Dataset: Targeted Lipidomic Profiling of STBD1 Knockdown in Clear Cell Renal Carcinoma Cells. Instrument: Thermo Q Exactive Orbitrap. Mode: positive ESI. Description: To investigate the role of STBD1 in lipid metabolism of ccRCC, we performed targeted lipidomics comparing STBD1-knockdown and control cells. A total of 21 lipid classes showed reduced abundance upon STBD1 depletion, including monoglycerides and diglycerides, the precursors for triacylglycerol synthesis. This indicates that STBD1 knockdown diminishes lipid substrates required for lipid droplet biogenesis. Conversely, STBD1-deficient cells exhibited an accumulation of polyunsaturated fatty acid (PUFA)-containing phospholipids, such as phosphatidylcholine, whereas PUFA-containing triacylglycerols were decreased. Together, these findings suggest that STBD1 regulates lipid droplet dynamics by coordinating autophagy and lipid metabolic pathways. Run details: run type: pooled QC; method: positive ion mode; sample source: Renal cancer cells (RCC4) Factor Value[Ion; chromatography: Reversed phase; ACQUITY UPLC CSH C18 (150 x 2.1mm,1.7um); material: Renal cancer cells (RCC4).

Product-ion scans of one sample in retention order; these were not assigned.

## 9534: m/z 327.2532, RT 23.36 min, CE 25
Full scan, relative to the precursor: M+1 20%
mz_array: [81.0709, 86.9880, 89.0604, 95.0860, 97.1020, 111.1175, 125.0969, 133.0860, 154.2006, 271.2281, 327.2526]
intensity_array: [402, 246, 399, 642, 247, 279, 265, 329, 277, 332, 999]

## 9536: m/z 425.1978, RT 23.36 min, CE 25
mz_array: [88.1128, 90.9776, 102.1281, 111.8462, 220.9356, 288.9233, 340.0509, 355.3693]
intensity_array: [999, 460, 346, 251, 705, 362, 313, 268]

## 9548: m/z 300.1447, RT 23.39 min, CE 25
mz_array: [140.0193, 164.9300, 250.9118, 251.1097, 265.2163, 300.1445]
intensity_array: [55, 59, 61, 55, 82, 999]

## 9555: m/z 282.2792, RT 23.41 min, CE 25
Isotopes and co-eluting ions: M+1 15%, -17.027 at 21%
mz_array: [117.8358, 135.1114, 169.1044, 197.9570, 282.2785]
intensity_array: [226, 213, 205, 238, 999]

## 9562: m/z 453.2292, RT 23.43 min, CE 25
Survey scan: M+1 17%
mz_array: [102.1283]
intensity_array: [999]

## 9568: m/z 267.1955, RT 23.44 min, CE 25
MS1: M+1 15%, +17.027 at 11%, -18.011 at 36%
mz_array: [91.8657, 95.0862, 98.0694, 164.9318, 216.0963, 231.0940, 238.8978, 249.1856, 267.1951]
intensity_array: [348, 523, 341, 401, 327, 338, 616, 647, 999]

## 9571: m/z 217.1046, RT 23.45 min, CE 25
mz_array: [80.9487, 89.9525, 90.9771, 217.1051]
intensity_array: [354, 82, 160, 999]

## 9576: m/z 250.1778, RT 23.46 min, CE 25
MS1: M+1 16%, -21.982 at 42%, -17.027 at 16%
mz_array: [232.1672, 241.9858, 250.1784]
intensity_array: [85, 174, 999]

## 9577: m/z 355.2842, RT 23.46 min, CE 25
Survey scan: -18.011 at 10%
mz_array: [97.1022, 109.1022, 242.9913, 355.2823]
intensity_array: [236, 229, 240, 999]

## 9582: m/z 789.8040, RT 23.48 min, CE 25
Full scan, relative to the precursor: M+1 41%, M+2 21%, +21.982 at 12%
mz_array: [137.9083, 309.7284, 547.3699, 579.0440, 789.7985]
intensity_array: [204, 154, 160, 678, 999]

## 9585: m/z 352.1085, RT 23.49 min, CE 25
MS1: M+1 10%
mz_array: [85.2568, 97.4832, 102.1283, 102.7017, 106.2843, 141.5963, 170.1368]
intensity_array: [46, 105, 999, 48, 50, 48, 47]

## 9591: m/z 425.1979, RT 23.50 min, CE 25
mz_array: [88.1129, 90.9772, 100.0954, 101.1140, 220.9357, 288.9220]
intensity_array: [999, 777, 313, 316, 563, 413]

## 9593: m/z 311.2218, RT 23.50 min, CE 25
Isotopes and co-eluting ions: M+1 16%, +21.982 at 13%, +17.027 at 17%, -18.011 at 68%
mz_array: [91.7360, 97.4829, 245.9414, 247.0310]
intensity_array: [443, 999, 442, 433]

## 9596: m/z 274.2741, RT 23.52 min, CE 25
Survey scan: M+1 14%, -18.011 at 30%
mz_array: [256.2621, 274.2744]
intensity_array: [29, 999]

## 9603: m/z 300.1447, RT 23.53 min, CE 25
mz_array: [80.8903, 83.9961, 123.0324, 205.9225, 300.1444]
intensity_array: [44, 55, 53, 54, 999]

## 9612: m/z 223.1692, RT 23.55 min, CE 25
mz_array: [85.0655, 85.1016, 99.0813, 107.0860, 109.1014, 119.0855, 121.1018, 164.9305, 175.0008, 205.1601, 223.1682]
intensity_array: [300, 276, 325, 378, 315, 307, 530, 999, 305, 276, 744]

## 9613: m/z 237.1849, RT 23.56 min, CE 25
mz_array: [79.0552, 237.1845]
intensity_array: [397, 999]

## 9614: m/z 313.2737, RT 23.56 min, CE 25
mz_array: [186.9740, 198.9933, 244.8692, 313.2724]
intensity_array: [668, 608, 751, 999]

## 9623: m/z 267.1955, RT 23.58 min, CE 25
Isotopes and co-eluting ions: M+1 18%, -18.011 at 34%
mz_array: [95.0862, 99.8629, 126.0569, 238.8996, 248.8819, 249.1843, 267.1949]
intensity_array: [575, 428, 504, 502, 457, 613, 999]

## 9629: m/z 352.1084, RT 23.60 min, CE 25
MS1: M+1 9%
mz_array: [102.1283, 214.2120, 252.0194, 276.9599]
intensity_array: [999, 51, 52, 59]

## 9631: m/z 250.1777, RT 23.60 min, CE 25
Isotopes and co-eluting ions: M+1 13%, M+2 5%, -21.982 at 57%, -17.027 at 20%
mz_array: [106.9658, 241.9880, 250.1779]
intensity_array: [75, 149, 999]

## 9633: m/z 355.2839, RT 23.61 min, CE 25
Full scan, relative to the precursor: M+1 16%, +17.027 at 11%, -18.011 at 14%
mz_array: [90.6150, 96.3847, 97.4828, 307.3826, 331.7637, 355.2819]
intensity_array: [251, 238, 999, 238, 278, 977]

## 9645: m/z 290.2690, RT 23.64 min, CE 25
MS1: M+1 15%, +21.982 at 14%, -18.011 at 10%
mz_array: [75.0484, 90.9770, 109.9691, 129.9285, 146.9072, 198.1129, 242.2457, 290.2682]
intensity_array: [50, 71, 56, 53, 59, 60, 108, 999]

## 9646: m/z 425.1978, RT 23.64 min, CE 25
mz_array: [88.1128, 90.9771, 102.1284, 127.9032, 220.9349]
intensity_array: [993, 747, 617, 297, 999]

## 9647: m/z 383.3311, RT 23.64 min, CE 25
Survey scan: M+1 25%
mz_array: [81.0707, 96.9952, 114.9133, 115.0879, 146.0922, 262.8333, 267.7050, 383.3302]
intensity_array: [99, 66, 63, 68, 66, 71, 70, 999]

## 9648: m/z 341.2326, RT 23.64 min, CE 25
mz_array: [80.9485]
intensity_array: [999]

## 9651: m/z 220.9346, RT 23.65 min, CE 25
mz_array: [90.9772, 93.0302, 185.8300]
intensity_array: [999, 68, 70]

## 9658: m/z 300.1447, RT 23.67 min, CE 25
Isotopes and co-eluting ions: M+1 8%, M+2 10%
mz_array: [91.6285, 94.2114, 97.4818, 98.3167, 101.9721, 104.1573, 132.2013, 300.1450]
intensity_array: [47, 51, 60, 58, 50, 55, 49, 999]

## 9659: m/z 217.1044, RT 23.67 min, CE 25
mz_array: [80.9487, 90.9772, 104.0686, 149.1340, 155.0697, 217.1047]
intensity_array: [430, 99, 68, 78, 104, 999]

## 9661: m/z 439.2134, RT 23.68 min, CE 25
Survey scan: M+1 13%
mz_array: [88.1127, 102.1282, 109.5708, 153.1640, 204.4243]
intensity_array: [332, 999, 57, 56, 59]
